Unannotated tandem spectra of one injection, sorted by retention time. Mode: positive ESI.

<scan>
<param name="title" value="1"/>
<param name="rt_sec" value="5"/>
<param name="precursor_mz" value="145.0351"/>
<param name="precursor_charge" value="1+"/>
<mzs>84.9597 97.0075 102.9701 121.9660 122.0191</mzs>
<intensities>213 101 38 48 1000</intensities>
</scan>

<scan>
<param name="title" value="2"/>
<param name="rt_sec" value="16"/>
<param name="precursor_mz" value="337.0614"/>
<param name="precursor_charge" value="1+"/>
<mzs>132.0030 138.0524 175.0452 203.0764 204.0242 217.0559 233.0508 247.0664 279.0558 337.0613</mzs>
<intensities>196 78 105 166 302 73 66 67 190 1000</intensities>
</scan>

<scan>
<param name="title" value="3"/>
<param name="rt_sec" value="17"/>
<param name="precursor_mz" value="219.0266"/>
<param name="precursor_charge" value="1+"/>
<mzs>62.9822 80.9480 82.9450 85.0285 90.9766 98.9754 116.9861 159.0505 162.0502 177.0609</mzs>
<intensities>74 58 1000 130 253 68 68 427 46 320</intensities>
</scan>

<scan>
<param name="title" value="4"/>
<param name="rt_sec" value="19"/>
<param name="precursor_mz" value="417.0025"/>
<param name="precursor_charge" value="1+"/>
<mzs>80.9480 199.9908 204.0244 255.0326 269.0484 323.0202 337.0358 359.0450 381.0258 382.0302</mzs>
<intensities>77 238 25 102 52 83 65 78 1000 46</intensities>
</scan>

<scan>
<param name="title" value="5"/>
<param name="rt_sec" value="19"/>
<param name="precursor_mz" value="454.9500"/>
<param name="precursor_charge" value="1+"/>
<mzs>80.9480 82.9443 96.9217 127.0665 212.9712 396.9911 397.9940 418.9825 419.9835 454.9466</mzs>
<intensities>504 25 28 24 44 1000 58 189 28 57</intensities>
</scan>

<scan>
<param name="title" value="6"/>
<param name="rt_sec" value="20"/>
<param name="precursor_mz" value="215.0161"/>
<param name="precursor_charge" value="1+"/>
<mzs>56.9653 72.0810 80.9479 84.9597 172.9524 176.0229 187.0715 203.0096 212.0152 215.0162</mzs>
<intensities>50 260 311 181 29 29 54 199 236 1000</intensities>
</scan>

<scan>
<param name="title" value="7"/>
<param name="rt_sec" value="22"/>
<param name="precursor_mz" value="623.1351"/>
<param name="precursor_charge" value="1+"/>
<mzs>199.0749 225.0547 243.0650 261.0753 269.0441 287.0544 305.0649 331.0444 332.0474 349.0540</mzs>
<intensities>35 154 207 50 113 425 148 1000 46 44</intensities>
</scan>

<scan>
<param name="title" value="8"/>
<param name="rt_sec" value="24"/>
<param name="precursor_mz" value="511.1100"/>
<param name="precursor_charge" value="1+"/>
<mzs>56.9654 193.8566 225.0547 243.0646 269.0447 287.0547 305.0655 331.0446 332.0494 349.0558</mzs>
<intensities>52 41 199 319 173 448 136 1000 47 49</intensities>
</scan>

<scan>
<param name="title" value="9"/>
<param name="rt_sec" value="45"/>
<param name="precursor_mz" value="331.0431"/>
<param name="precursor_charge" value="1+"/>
<mzs>56.9652 199.0754 217.0860 225.0547 243.0649 261.0754 269.0435 287.0548 305.0657 331.0470</mzs>
<intensities>403 248 123 649 729 184 304 1000 291 586</intensities>
</scan>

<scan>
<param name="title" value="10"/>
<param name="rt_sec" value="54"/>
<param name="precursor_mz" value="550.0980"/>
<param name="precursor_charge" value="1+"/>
<mzs>108.8775 129.0815 146.0598 188.0706 205.0972 347.3750 391.9583 407.2444 441.6814 451.1820</mzs>
<intensities>61 59 162 1000 355 79 68 92 70 77</intensities>
</scan>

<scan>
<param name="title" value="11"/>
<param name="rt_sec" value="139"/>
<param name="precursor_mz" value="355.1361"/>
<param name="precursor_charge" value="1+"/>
<mzs>119.0609 190.1225 355.1364</mzs>
<intensities>50 391 1000</intensities>
</scan>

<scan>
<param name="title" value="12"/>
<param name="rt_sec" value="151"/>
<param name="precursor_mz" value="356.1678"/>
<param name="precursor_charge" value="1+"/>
<mzs>50.7792 67.5726 294.2791 300.4806 339.5891 356.1690</mzs>
<intensities>31 27 32 32 30 1000</intensities>
</scan>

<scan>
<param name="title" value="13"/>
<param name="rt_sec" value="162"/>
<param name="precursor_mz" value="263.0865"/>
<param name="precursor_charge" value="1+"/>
<mzs>94.0369 191.0291 209.0394 263.0863</mzs>
<intensities>51 130 107 1000</intensities>
</scan>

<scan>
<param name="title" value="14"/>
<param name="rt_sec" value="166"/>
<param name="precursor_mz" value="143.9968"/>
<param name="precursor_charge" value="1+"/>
<mzs>60.9580 79.0180 84.9597 88.0231 97.0075 102.0129 102.9701 120.0234 120.9805 122.0191</mzs>
<intensities>56 99 1000 60 265 57 241 626 118 877</intensities>
</scan>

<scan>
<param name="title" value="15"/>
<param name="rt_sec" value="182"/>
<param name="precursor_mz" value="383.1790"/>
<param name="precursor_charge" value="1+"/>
<mzs>206.0450 253.9439 279.8945 323.1462 324.1477</mzs>
<intensities>25 29 37 1000 113</intensities>
</scan>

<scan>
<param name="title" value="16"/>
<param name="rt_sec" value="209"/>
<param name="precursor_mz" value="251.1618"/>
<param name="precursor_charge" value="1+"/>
<mzs>80.9480 106.1131 120.9642 229.0746 251.1610</mzs>
<intensities>45 38 42 55 1000</intensities>
</scan>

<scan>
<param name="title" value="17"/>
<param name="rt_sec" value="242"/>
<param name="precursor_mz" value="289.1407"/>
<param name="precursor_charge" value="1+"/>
<mzs>90.9765 104.9394 113.1501 160.0213 209.8916 213.0480 220.9351 224.8949 242.9058 289.1403</mzs>
<intensities>587 66 57 341 65 124 112 65 145 1000</intensities>
</scan>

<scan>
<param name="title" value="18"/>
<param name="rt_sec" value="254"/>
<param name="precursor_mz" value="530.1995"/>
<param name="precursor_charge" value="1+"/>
<mzs>154.9315 164.9202 172.9428 190.9532 195.9579 213.9691 363.1824 425.1291 443.1403 444.1402</mzs>
<intensities>72 72 498 311 147 264 77 420 1000 97</intensities>
</scan>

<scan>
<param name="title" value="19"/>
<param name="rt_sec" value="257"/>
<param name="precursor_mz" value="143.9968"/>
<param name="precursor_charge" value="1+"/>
<mzs>60.9580 79.0180 84.9597 88.0231 97.0075 102.9701 120.0235 120.9806 121.9662 122.0191</mzs>
<intensities>87 374 785 247 216 162 425 76 103 1000</intensities>
</scan>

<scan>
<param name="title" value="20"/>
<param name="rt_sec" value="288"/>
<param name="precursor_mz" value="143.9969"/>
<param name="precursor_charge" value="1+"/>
<mzs>62.9294 79.0180 84.9598 88.0232 97.0077 102.9702 103.9554 120.0235 121.9661 122.0192</mzs>
<intensities>210 473 632 375 180 138 104 302 1000 825</intensities>
</scan>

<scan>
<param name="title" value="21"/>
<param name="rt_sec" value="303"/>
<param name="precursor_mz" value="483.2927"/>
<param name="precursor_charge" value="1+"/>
<mzs>101.0598 146.9400 369.7760 401.3147 483.2929</mzs>
<intensities>92 53 56 60 1000</intensities>
</scan>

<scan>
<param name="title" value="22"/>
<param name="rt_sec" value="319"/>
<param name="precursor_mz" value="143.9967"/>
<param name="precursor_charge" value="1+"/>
<mzs>62.9294 79.0180 84.9597 88.0231 97.0076 102.9703 103.9552 120.0234 121.9661 122.0190</mzs>
<intensities>163 683 646 528 154 185 128 187 1000 651</intensities>
</scan>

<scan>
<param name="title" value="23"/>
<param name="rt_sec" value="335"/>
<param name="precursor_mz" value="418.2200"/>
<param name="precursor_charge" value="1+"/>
<mzs>119.0854 120.0887 121.0920 140.0373</mzs>
<intensities>1000 659 152 39</intensities>
</scan>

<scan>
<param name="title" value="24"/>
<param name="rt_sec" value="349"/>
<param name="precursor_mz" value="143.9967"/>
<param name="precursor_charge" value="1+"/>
<mzs>60.9580 62.9293 79.0180 84.9597 88.0231 97.0074 120.0234 120.9651 121.9660 122.0191</mzs>
<intensities>84 168 471 387 365 101 84 100 1000 359</intensities>
</scan>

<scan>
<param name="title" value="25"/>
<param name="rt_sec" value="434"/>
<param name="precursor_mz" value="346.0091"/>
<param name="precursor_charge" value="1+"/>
<mzs>70.0654 72.9374 90.9474 99.9479 112.0994 114.9352 116.9505 174.0081 302.0206 346.0096</mzs>
<intensities>219 82 88 80 1000 69 104 73 333 62</intensities>
</scan>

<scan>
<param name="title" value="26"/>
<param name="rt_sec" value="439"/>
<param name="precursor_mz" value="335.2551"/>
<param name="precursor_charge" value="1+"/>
<mzs>69.0700 81.0702 83.0854 95.0852 97.1016 107.0849 135.1169 335.2557</mzs>
<intensities>99 92 67 131 81 70 77 1000</intensities>
</scan>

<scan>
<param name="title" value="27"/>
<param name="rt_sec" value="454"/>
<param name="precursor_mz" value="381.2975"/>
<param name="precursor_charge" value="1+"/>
<mzs>56.9170 62.8846 71.9094 112.0995 145.0423 202.2447 265.0646 350.2584</mzs>
<intensities>339 380 359 1000 444 452 441 454</intensities>
</scan>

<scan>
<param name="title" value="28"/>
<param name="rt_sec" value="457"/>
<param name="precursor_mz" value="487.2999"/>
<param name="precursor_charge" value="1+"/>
<mzs>57.0703 263.0464 319.1089 375.1715 376.1773 431.2330 451.3033 452.3076</mzs>
<intensities>369 398 553 1000 86 159 229 25</intensities>
</scan>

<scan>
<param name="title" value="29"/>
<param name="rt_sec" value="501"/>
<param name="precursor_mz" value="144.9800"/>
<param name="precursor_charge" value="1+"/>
<mzs>62.9294 103.9554 121.9660 144.9820</mzs>
<intensities>176 102 1000 30</intensities>
</scan>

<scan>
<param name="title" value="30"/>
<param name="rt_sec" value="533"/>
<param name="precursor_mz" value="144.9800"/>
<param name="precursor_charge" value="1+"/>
<mzs>62.9294 103.9555 120.9646 121.9661 144.9819</mzs>
<intensities>222 109 35 1000 33</intensities>
</scan>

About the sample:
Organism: Homo sapiens
Acquired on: Q Exactive
Sample: extract: methanol-water (4:1); sampling clock time: 11:15; time: Visit2; clinical group: sleep deprivation; material: blood plasma; method: C18 positive mode Q Exactive
Data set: ONR Primary - Human-Plasma
Keywords: GNPS, metabolomics, sleep, humans
